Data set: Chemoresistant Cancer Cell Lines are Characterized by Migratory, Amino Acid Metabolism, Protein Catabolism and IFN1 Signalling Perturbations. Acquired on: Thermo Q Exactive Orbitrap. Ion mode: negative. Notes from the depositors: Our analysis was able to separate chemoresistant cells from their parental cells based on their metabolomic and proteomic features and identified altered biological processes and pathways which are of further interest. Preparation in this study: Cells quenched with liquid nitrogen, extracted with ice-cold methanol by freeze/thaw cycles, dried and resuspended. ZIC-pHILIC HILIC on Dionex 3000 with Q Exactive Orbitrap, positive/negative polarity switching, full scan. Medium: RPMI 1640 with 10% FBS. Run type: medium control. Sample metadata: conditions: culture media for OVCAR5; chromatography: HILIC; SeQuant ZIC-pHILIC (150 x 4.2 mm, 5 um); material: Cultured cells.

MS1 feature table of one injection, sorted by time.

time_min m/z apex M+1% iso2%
10.89 126.0194 9.7e5 - -
10.89 144.9752 4.6e5 - -
10.89 322.7595 3.1e5 - -
10.89 332.6594 2.6e5 - -
10.89 289.9516 2.4e5 - -
10.89 259.7826 2.0e5 - -
10.91 139.8967 5.8e5 - -
10.91 189.8370 4.4e5 - -
10.91 343.0578 2.5e5 - -
10.91 299.7633 2.1e5 - -
10.91 243.9434 2.0e5 - -
10.92 214.7976 1.2e6 - -
10.92 145.0303 9.3e5 - -
10.92 212.7999 9.2e5 - -
10.92 230.9056 8.0e5 - -
10.92 238.7561 4.1e5 - -
10.92 249.7815 4.0e5 - -
10.92 141.8944 4.0e5 - -
10.92 187.8390 3.6e5 - -
10.92 233.8266 3.5e5 - -
10.92 243.9260 2.8e5 - -
10.92 301.7322 2.1e5 - -
10.92 222.8038 2.0e5 - -
10.94 216.7951 7.7e5 - -
10.94 259.1295 5.4e5 - -
10.94 208.9702 2.9e5 - -
10.95 583.3453 9.2e5 31 -
10.95 341.0597 4.9e5 - -
10.95 303.7303 4.6e5 - -
10.95 205.8164 3.1e5 - -
10.95 742.4978 2.2e5 - -
10.95 294.1187 2.0e5 - -
10.97 168.0497 3.4e5 - -
10.97 256.0939 2.8e5 - -
10.97 385.2342 2.1e5 - -
11.00 251.7799 2.7e5 - -
11.00 293.1138 2.3e5 - -
11.00 206.0466 2.2e5 - -
11.01 185.1053 2.8e5 - -
11.01 145.0022 2.0e5 - -
